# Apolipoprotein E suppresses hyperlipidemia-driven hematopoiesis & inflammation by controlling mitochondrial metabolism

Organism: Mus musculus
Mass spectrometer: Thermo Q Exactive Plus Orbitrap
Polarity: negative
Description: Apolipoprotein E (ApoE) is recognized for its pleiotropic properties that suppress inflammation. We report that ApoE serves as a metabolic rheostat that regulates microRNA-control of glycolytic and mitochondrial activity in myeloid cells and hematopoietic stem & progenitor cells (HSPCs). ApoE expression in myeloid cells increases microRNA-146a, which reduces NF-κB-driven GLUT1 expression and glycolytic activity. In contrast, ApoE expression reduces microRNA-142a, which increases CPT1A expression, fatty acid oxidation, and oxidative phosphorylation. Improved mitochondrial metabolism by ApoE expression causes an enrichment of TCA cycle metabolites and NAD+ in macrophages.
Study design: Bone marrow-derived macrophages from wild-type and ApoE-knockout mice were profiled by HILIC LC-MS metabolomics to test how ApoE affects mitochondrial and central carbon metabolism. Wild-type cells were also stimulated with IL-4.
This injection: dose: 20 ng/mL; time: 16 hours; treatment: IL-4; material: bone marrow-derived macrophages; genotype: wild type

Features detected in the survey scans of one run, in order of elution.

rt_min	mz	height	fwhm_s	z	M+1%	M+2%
9.89	216.0991	3.0e5	8	-	-	-
9.89	459.0784	2.9e5	13	-	-	-
9.89	582.9812	1.8e5	16	-	-	-
9.89	92.0256	1.8e5	24	-	-	-
9.92	610.0729	1.0e6	11	-	-	-
9.92	404.0043	6.7e5	47	-	-	-
9.92	322.9954	5.0e5	28	-	-	-
9.92	141.0406	4.7e5	28	-	-	-
9.92	140.6748	4.0e5	26	-	-	-
9.92	774.0822	3.6e5	13	-	-	-
9.92	271.1027	2.6e5	7	-	-	-
9.92	62.1870	7.9e4	10	-	-	-
9.94	141.0372	1.3e6	20	-	-	-
9.94	259.0913	8.7e5	10	-	-	-
9.94	692.0774	6.2e5	15	-	-	-
9.94	165.0406	3.4e5	10	-	-	-
9.94	195.0514	3.0e5	10	-	-	-
9.94	176.0100	2.8e5	11	-	-	-
9.94	240.9924	1.4e5	15	-	-	-
10.00	223.1434	4.1e5	39	-	-	-
10.00	140.9808	3.0e5	46	-	-	-
10.00	140.2529	1.6e5	23	-	-	-
10.00	305.0573	1.6e5	11	-	-	-
10.03	159.0667	9.1e5	10	-	-	-
10.03	82.0035	5.2e5	13	-	-	-
10.03	198.0498	3.0e5	15	-	-	-
10.03	500.9780	2.1e5	15	-	-	-
10.03	116.0467	2.0e5	16	-	-	-
10.03	75.0089	1.8e5	52	-	-	-
10.05	322.0010	5.3e5	49	-	-	-
10.05	223.0055	5.1e5	28	-	-	-
10.05	181.0485	3.8e5	8	-	-	-
10.05	158.9100	3.0e5	26	-	-	-
10.05	386.8182	2.5e5	10	-	-	-
10.05	826.5237	2.4e5	13	-	-	-
10.05	171.1028	1.7e5	26	-	-	-
10.08	223.0292	9.9e5	139	-	-	-
10.08	141.3617	5.0e5	75	-	-	-
10.08	867.0272	2.5e5	20	-	-	-
10.08	221.0671	1.7e5	26	-	-	-
10.11	131.0351	9.3e5	10	-	-	-
10.11	732.0205	3.9e5	52	-	-	-
10.11	846.5398	2.4e5	28	-	-	-
10.11	387.2300	2.4e5	37	-	-	-
10.11	881.0573	1.8e5	13	-	-	-
10.13	223.0349	5.0e5	70	-	-	-
10.13	222.8979	3.8e5	23	-	-	-
10.13	121.0141	1.7e5	24	-	-	-
10.16	308.0990	8.3e5	11	-	-	-
10.16	390.1024	4.2e5	11	-	-	-
10.16	469.0578	3.8e5	28	-	-	-
10.19	70.3402	8.7e5	13	-	-	-
10.19	129.0196	3.6e5	8	-	-	-
10.19	302.0551	1.9e5	15	-	-	-
10.19	164.0390	1.7e5	10	-	-	-
10.22	223.0317	1.3e6	147	-	-	-
10.22	127.9966	9.7e5	148	-	-	-
10.22	82.0034	5.8e5	33	-	-	-
10.22	222.9312	4.0e5	33	-	-	-
10.22	220.0829	2.6e5	10	-	-	-
10.22	222.9801	1.8e5	16	-	-	-
10.22	221.0309	1.6e5	39	-	-	-
10.22	117.0753	1.3e5	15	-	-	-
10.24	498.0561	1.2e6	15	1	22	-
10.24	386.8226	2.2e5	34	-	-	-
10.24	222.6767	2.0e5	13	-	-	-
10.24	239.0775	1.9e5	26	-	-	-
10.24	217.0036	1.9e5	16	-	-	-
10.24	442.1570	1.6e5	21	-	-	-
10.27	416.0533	1.3e6	16	1	15	-
10.27	238.0310	1.2e6	15	-	-	-
10.27	141.0356	1.2e6	18	-	-	-
10.27	580.0606	1.1e6	15	1	17	-
10.27	140.2403	8.4e5	6	-	-	-
10.27	730.0540	5.8e5	13	-	-	-
10.27	744.0689	5.5e5	13	-	-	-
10.27	223.0581	2.4e5	121	-	-	-
10.27	141.0458	2.2e5	13	-	-	-
10.30	566.0450	1.1e6	13	1	17	-
10.30	648.0495	7.2e5	13	1	25	-
10.30	662.0643	6.3e5	15	-	-	-
10.30	282.0654	5.6e5	11	-	-	-
10.30	364.0693	4.3e5	10	-	-	-
10.30	171.0665	2.8e5	8	-	-	-
10.30	826.0732	2.3e5	8	-	-	-
10.30	446.0722	1.8e5	10	-	-	-
10.30	528.0736	1.5e5	6	-	-	-
10.30	68.0142	1.5e5	57	-	-	-
10.30	511.0178	1.3e5	16	-	-	-
10.32	401.1310	2.4e5	13	-	-	-
10.32	445.1877	2.4e5	34	-	-	-
10.35	145.0510	8.0e5	8	-	-	-
10.35	167.0329	5.7e5	8	-	-	-
10.35	135.0202	2.3e5	26	-	-	-
10.35	266.0784	1.4e5	13	-	-	-
10.38	140.9990	1.2e6	11	-	-	-
10.38	141.0367	1.1e6	11	-	-	-
10.38	249.0361	4.5e5	7	-	-	-
10.38	141.3631	4.4e5	21	-	-	-
10.38	331.0396	3.4e5	10	-	-	-
